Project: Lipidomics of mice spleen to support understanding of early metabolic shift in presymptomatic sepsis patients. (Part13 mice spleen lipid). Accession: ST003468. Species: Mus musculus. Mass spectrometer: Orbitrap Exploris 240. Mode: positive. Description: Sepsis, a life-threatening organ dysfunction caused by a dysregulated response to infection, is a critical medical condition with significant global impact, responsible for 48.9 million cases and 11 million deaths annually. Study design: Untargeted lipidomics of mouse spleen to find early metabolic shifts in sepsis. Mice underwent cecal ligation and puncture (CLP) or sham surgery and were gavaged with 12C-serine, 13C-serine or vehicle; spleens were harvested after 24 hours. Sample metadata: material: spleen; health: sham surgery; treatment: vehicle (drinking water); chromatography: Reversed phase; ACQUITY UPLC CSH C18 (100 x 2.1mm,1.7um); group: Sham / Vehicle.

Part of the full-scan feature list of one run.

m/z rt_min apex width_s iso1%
769.472 2.17 5.1e5 4 39
369.240 2.17 5.0e5 3 23
798.425 2.17 4.8e5 5 44
729.485 2.17 3.3e5 4 46
651.536 2.17 3.0e5 6 37
391.342 2.17 2.7e5 5 31
413.324 2.17 2.3e5 3 -
545.194 2.17 2.1e5 5 32
891.603 2.17 1.8e5 3 -
313.274 2.18 2.1e6 4 18
331.284 2.18 1.4e6 5 22
685.520 2.18 1.3e6 4 33
714.473 2.18 1.3e6 4 52
762.504 2.18 1.1e6 3 38
1037.772 2.18 8.7e5 3 56
797.476 2.18 7.9e5 5 37
729.536 2.18 6.2e5 4 65
712.515 2.18 6.0e5 4 -
704.585 2.18 5.6e5 6 52
399.259 2.18 5.6e5 5 37
499.188 2.18 5.5e5 7 22
685.029 2.18 4.5e5 3 -
408.368 2.18 3.8e5 5 29
709.541 2.18 3.2e5 6 33
813.501 2.18 3.0e5 3 34
432.226 2.18 2.8e5 4 -
749.504 2.18 2.6e5 4 28
515.161 2.18 2.5e5 6 -
1036.773 2.18 2.3e5 3 -
875.472 2.18 2.2e5 6 62
342.337 2.18 2.1e5 5 -
801.433 2.18 2.1e5 5 -
433.210 2.18 1.9e5 5 -
913.631 2.18 1.9e5 3 -
706.507 2.19 7.1e5 6 -
712.590 2.19 4.3e5 5 -
447.099 2.19 3.6e5 5 45
425.222 2.19 2.7e5 7 33
815.478 2.19 2.1e5 5 45
819.457 2.19 2.0e5 6 48
236.168 2.20 2.4e5 8 -
331.248 2.20 2.4e5 8 -
614.143 2.21 3.6e5 5 57
582.457 2.22 1.1e6 5 33
597.116 2.22 3.5e5 4 42
300.145 2.22 3.4e5 42 -
727.595 2.22 2.5e5 3 -
579.427 2.22 2.2e5 5 82
210.110 2.22 1.9e5 3 -
742.637 2.23 1.9e6 4 48
714.605 2.23 1.9e6 4 39
448.185 2.23 8.0e5 3 30
728.624 2.23 5.2e5 3 42
228.196 2.23 4.8e5 4 19
431.384 2.23 4.4e5 3 28
713.611 2.23 3.9e5 3 -
741.640 2.23 3.8e5 4 -
505.086 2.23 3.8e5 5 -
408.308 2.23 3.7e5 3 -
542.122 2.23 2.5e5 8 -
506.088 2.23 2.1e5 5 -
476.216 2.24 7.7e5 5 47
347.315 2.24 2.9e5 4 -
459.416 2.24 2.8e5 5 30
778.673 2.24 2.7e5 3 44
375.095 2.24 2.5e5 4 -
445.400 2.24 2.0e5 4 -
431.158 2.24 1.8e5 4 -
557.414 2.25 2.3e5 4 -
540.124 2.26 9.2e5 6 46
690.141 2.26 7.6e5 4 49
214.918 2.26 2.5e5 40 -
484.417 2.26 2.3e5 4 -
568.442 2.26 2.2e5 4 -
432.280 2.26 1.9e5 41 -
538.431 2.27 1.1e6 5 31
523.097 2.27 5.9e5 7 47
568.156 2.27 4.1e5 5 46
718.172 2.27 3.5e5 3 56
510.392 2.29 2.2e5 8 27
538.388 2.31 3.5e5 6 26
524.415 2.33 2.0e5 4 30
494.405 2.34 8.2e5 4 29
466.329 2.34 5.1e5 5 23
725.278 2.34 3.9e5 4 61
874.483 2.34 2.5e5 3 67
519.139 2.35 6.7e5 5 45
424.415 2.35 6.3e5 5 26
480.157 2.35 2.5e5 5 38
547.083 2.35 2.1e5 4 39
704.190 2.36 2.2e5 4 71
466.426 2.38 4.1e5 5 30
597.116 2.40 2.2e5 5 62
450.379 2.41 3.4e5 5 28
429.089 2.42 1.1e6 5 40
582.208 2.42 8.5e5 5 51
447.100 2.42 4.9e5 5 42
690.141 2.42 3.9e5 4 64
559.132 2.43 2.6e5 4 50
575.105 2.43 1.9e5 5 57
459.416 2.44 2.4e5 4 29
431.384 2.44 1.9e5 4 25
228.196 2.44 1.8e5 5 -
484.436 2.46 4.7e5 4 30
405.245 2.52 5.5e5 4 -
406.251 2.52 3.0e5 4 26
421.195 2.53 2.0e5 5 31
614.143 2.55 3.2e5 5 48
597.116 2.55 2.3e5 4 51
469.081 2.60 6.4e5 4 38
547.403 2.60 4.8e5 4 37
447.099 2.60 4.4e5 5 37
429.089 2.60 3.1e5 5 41
474.313 2.60 2.7e5 4 28
464.127 2.60 2.4e5 5 -
485.055 2.60 2.0e5 4 39
410.399 2.65 1.3e6 5 28
519.139 2.65 2.3e5 12 -
530.376 2.73 3.9e5 4 34
456.405 2.73 3.2e5 6 27
457.287 2.73 1.9e5 5 28
431.364 2.78 2.3e5 6 36
552.403 2.80 2.8e5 6 33
455.334 2.81 4.4e5 5 26
415.342 2.81 4.1e5 5 22
297.083 2.91 1.8e6 6 -
299.061 2.91 1.7e6 5 -
655.206 2.91 1.6e6 6 -
227.022 2.91 1.2e6 5 -
227.450 2.91 1.1e6 5 -
429.089 2.93 1.5e6 5 -
672.205 2.93 1.0e6 7 -
268.978 2.93 9.6e5 5 -
375.096 2.93 7.1e5 5 -
248.059 2.94 1.2e6 5 -
359.029 2.94 1.2e6 5 -
207.033 2.94 1.1e6 5 -
281.052 2.94 9.5e5 3 -
285.010 2.94 9.4e5 6 -
674.239 2.95 9.0e5 4 -
224.128 2.95 7.8e5 12 -
681.496 3.00 3.7e5 5 63
798.699 3.00 2.7e5 3 -
388.254 3.00 1.9e5 42 -
312.362 3.01 1.1e6 5 25
443.268 3.01 7.7e5 5 26
770.667 3.01 5.0e5 3 -
300.145 3.01 4.3e5 44 -
579.105 3.01 2.1e5 3 -
642.175 3.01 2.1e5 4 -
367.227 3.01 2.0e5 3 -
763.566 3.02 5.8e5 3 51
310.310 3.02 5.0e5 4 -
746.596 3.02 4.8e5 3 -
742.636 3.02 3.9e5 3 -
511.255 3.02 2.1e5 4 -
588.418 3.04 1.3e6 4 35
614.142 3.04 1.2e6 5 56
515.328 3.04 1.0e6 4 36
210.110 3.04 1.9e5 4 -
560.386 3.05 3.8e5 4 28
282.905 3.05 2.6e5 8 -
288.922 3.05 1.8e5 8 -
659.482 3.06 3.5e5 4 70
698.543 3.07 1.9e5 3 34
688.161 3.09 3.5e5 5 60
637.468 3.09 3.3e5 5 80
671.135 3.09 2.5e5 5 69
319.263 3.11 2.7e5 4 -
582.207 3.11 1.8e5 6 -
770.668 3.12 1.9e6 3 52
764.159 3.12 4.3e5 4 70
654.515 3.12 2.9e5 4 36
847.516 3.12 2.2e5 6 -
768.651 3.13 6.9e5 5 -
429.278 3.13 3.0e5 7 -
615.456 3.13 2.7e5 5 84
284.295 3.13 2.5e5 3 -
792.512 3.13 2.0e5 5 -
765.605 3.13 1.9e5 6 53
746.595 3.14 2.3e6 6 -
397.272 3.14 1.4e6 4 22
768.579 3.14 6.0e5 4 -
762.569 3.14 5.1e5 6 -
370.368 3.14 3.9e5 4 28
527.220 3.14 3.4e5 7 21
854.488 3.14 3.1e5 5 64
460.259 3.14 3.0e5 3 -
453.254 3.14 3.0e5 7 37
805.568 3.14 2.9e5 3 28
961.682 3.14 2.9e5 3 -
725.610 3.14 2.5e5 5 40
707.602 3.14 2.3e5 4 56
1127.883 3.14 2.3e5 4 -
459.240 3.14 2.3e5 4 -
759.651 3.14 2.2e5 4 -
517.345 3.14 2.0e5 3 -
341.305 3.16 2.1e6 4 23
736.598 3.16 1.8e6 3 113
791.548 3.16 1.7e6 3 46
770.535 3.16 1.6e6 4 52
818.566 3.16 1.4e6 3 43
741.582 3.16 1.4e6 5 53
785.599 3.16 8.2e5 4 57
1121.866 3.16 6.6e5 3 68
853.539 3.16 6.5e5 5 52
741.093 3.16 5.7e5 3 -
427.290 3.16 5.3e5 5 40
376.342 3.16 4.2e5 4 26
825.534 3.16 3.7e5 4 59
869.563 3.16 3.4e5 4 52
593.442 3.16 2.4e5 6 53
461.241 3.16 2.1e5 4 -
983.707 3.16 1.9e5 3 -
267.268 3.16 1.9e5 3 -
1149.856 3.16 1.8e5 3 -
760.647 3.17 7.0e5 5 37
371.240 3.17 6.6e5 7 -
785.548 3.17 3.6e5 5 48
503.328 3.17 3.1e5 3 -
931.533 3.17 1.9e5 5 50
518.369 3.17 1.8e5 8 -
690.139 3.18 5.6e5 4 63
331.248 3.18 2.9e5 6 -
310.310 3.18 2.7e5 4 -
848.516 3.18 2.4e5 12 71
654.332 3.18 2.2e5 6 48
424.363 3.18 2.0e5 39 28
556.442 3.18 1.9e5 38 -
511.257 3.19 8.7e5 7 25
336.326 3.19 4.2e5 3 28
610.489 3.19 3.5e5 3 -
236.168 3.19 2.2e5 8 -
496.421 3.19 2.1e5 33 -
770.668 3.20 1.8e6 3 43
798.699 3.20 1.7e6 4 56
784.686 3.20 5.6e5 3 40
797.702 3.20 4.0e5 3 -
597.115 3.20 2.5e5 5 -
210.110 3.20 2.0e5 4 -
452.395 3.20 1.8e5 34 -
598.116 3.20 1.8e5 3 -
656.226 3.21 8.3e5 8 -
593.158 3.21 7.3e5 5 -
657.227 3.21 5.7e5 4 -
642.175 3.21 4.2e5 3 43
438.379 3.21 2.4e5 33 -
772.464 3.21 2.2e5 4 70
716.401 3.21 2.2e5 5 38
564.251 3.22 5.5e5 4 37
571.429 3.22 4.5e5 4 45
359.029 3.22 2.2e5 4 -
429.089 3.23 1.7e6 4 40
505.177 3.23 1.0e6 3 37
658.202 3.23 7.8e5 3 62
449.115 3.23 7.8e5 4 22
635.128 3.23 4.4e5 3 61
672.219 3.23 3.7e5 3 48
686.236 3.23 2.8e5 4 -
596.473 3.23 2.4e5 3 -
543.133 3.23 2.2e5 3 -
701.526 3.23 1.9e5 7 54
379.282 3.23 1.9e5 3 -
631.174 3.24 6.8e5 2 -
632.169 3.24 4.5e5 3 -
413.266 3.24 3.6e5 4 33
549.416 3.24 3.1e5 4 89
403.278 3.24 2.9e5 5 34
566.462 3.24 2.7e5 3 -
651.102 3.24 2.3e5 3 -
391.284 3.25 4.1e5 4 -
537.148 3.25 3.8e5 5 -
464.374 3.25 3.8e5 4 29
415.037 3.25 3.5e5 5 37
238.099 3.25 3.1e5 44 -
389.397 3.25 3.0e5 42 -
436.342 3.25 2.4e5 4 -
976.534 3.25 2.2e5 3 78
440.358 3.25 1.9e5 42 -
503.108 3.26 1.3e6 3 39
582.207 3.26 1.2e6 4 48
447.099 3.26 1.1e6 4 45
559.131 3.26 8.4e5 4 50
575.105 3.26 7.6e5 4 56
524.129 3.28 1.3e6 3 46
778.210 3.28 7.0e5 3 66
596.223 3.28 6.1e5 6 53
527.403 3.28 2.5e5 3 58
570.457 3.28 2.3e5 42 44
431.068 3.28 1.9e5 10 -
507.103 3.29 9.8e5 3 38
568.192 3.29 7.8e5 3 56
521.117 3.29 4.9e5 3 39
482.405 3.29 2.7e5 43 -
552.447 3.29 2.7e5 3 -
505.085 3.29 2.4e5 4 50
470.421 3.29 2.2e5 3 -
658.227 3.30 3.0e5 4 -
613.166 3.30 2.8e5 5 -
688.161 3.31 2.8e5 5 65
522.436 3.31 2.1e5 4 39
632.194 3.31 1.8e5 6 40
350.892 3.32 1.8e5 30 -
409.272 3.33 2.4e6 4 25
763.606 3.33 1.1e6 3 48
241.180 3.33 7.4e5 3 16
388.342 3.33 5.6e5 4 23
402.358 3.33 2.9e5 3 -
414.358 3.33 2.1e5 4 -
593.158 3.34 5.7e5 4 48
508.421 3.35 1.9e5 4 40
588.447 3.36 3.0e5 3 34
593.402 3.36 2.3e5 3 30
452.446 3.40 4.5e5 4 31
778.209 3.40 3.0e5 5 70
297.082 3.43 1.5e6 5 -
355.070 3.43 1.1e6 4 26
461.151 3.43 3.8e5 3 40
298.082 3.43 2.8e5 4 -
506.209 3.43 2.8e5 4 51
281.051 3.43 2.5e5 5 -
499.107 3.43 2.5e5 4 41
552.462 3.43 2.2e5 4 30
221.084 3.43 1.9e5 4 -
222.112 3.43 1.9e5 42 -
340.285 3.43 1.9e5 4 38
482.173 3.43 1.8e5 3 -
656.226 3.44 8.8e5 4 61
593.158 3.44 7.5e5 4 49
299.062 3.44 7.4e5 5 -
431.068 3.44 5.4e5 3 43
611.166 3.44 3.0e5 3 -
684.257 3.44 2.4e5 4 69
649.124 3.44 2.4e5 3 -
429.089 3.44 2.3e5 3 34
633.147 3.44 2.3e5 3 -
759.567 3.44 2.2e5 6 42
300.061 3.44 1.8e5 4 -
538.145 3.45 1.9e6 4 47
658.204 3.45 1.8e6 3 55
521.118 3.45 6.4e5 4 53
686.233 3.45 3.0e5 3 65
612.165 3.45 1.9e5 5 -
650.125 3.45 1.8e5 3 -
595.135 3.46 1.0e6 3 57
635.128 3.46 8.9e5 3 47
672.219 3.46 7.7e5 3 70
651.102 3.46 7.2e5 3 57
875.295 3.46 2.0e5 4 70
523.094 3.46 1.8e5 3 46
282.905 3.50 2.1e5 31 -
512.467 3.51 3.0e5 4 32
558.405 3.52 1.8e5 3 -
690.139 3.53 2.4e5 3 58
546.407 3.55 1.8e6 4 35
473.318 3.55 9.1e5 4 34
518.375 3.55 3.4e5 5 36
368.425 3.56 1.1e6 5 27
584.451 3.56 3.6e5 4 38
432.280 3.56 1.8e5 42 -
299.062 3.58 9.8e5 4 -
580.192 3.58 5.0e5 4 54
503.107 3.58 3.2e5 3 49
559.074 3.58 3.0e5 4 47
225.043 3.58 2.1e5 4 -
631.195 3.58 2.0e5 11 -
281.052 3.59 2.1e5 6 26
688.198 3.60 1.8e5 4 59
355.070 3.61 4.5e5 4 -
478.178 3.62 4.6e5 4 44
362.298 3.63 1.8e6 4 41
688.162 3.64 2.6e5 6 67
562.402 3.67 5.6e5 4 38
489.313 3.67 2.3e5 4 39
518.376 3.69 1.6e6 3 33
481.284 3.69 8.5e5 3 -
546.407 3.69 4.7e5 3 39
497.258 3.69 4.5e5 3 -
502.344 3.69 4.0e5 2 -
388.394 3.73 1.9e6 16 -
519.139 3.75 1.8e6 4 -
285.010 3.75 1.4e6 5 -
268.978 3.75 1.2e6 5 -
281.052 3.75 1.1e6 5 -
227.452 3.75 9.9e5 5 -
746.224 3.76 1.1e6 5 -
633.151 3.79 1.7e6 5 -
656.226 3.80 2.0e6 3 46
521.118 3.80 1.3e6 3 -
670.241 3.80 7.3e5 4 64
635.148 3.80 7.1e5 3 -
368.425 3.82 3.6e5 56 -
720.875 3.82 2.0e5 9 -
572.422 3.83 1.5e6 5 37
740.221 3.83 2.3e5 5 -
499.334 3.84 5.8e5 4 37
544.391 3.84 2.3e5 5 -
354.409 3.85 1.6e6 5 26
669.156 3.88 2.5e5 3 57
360.324 3.93 8.0e5 4 22
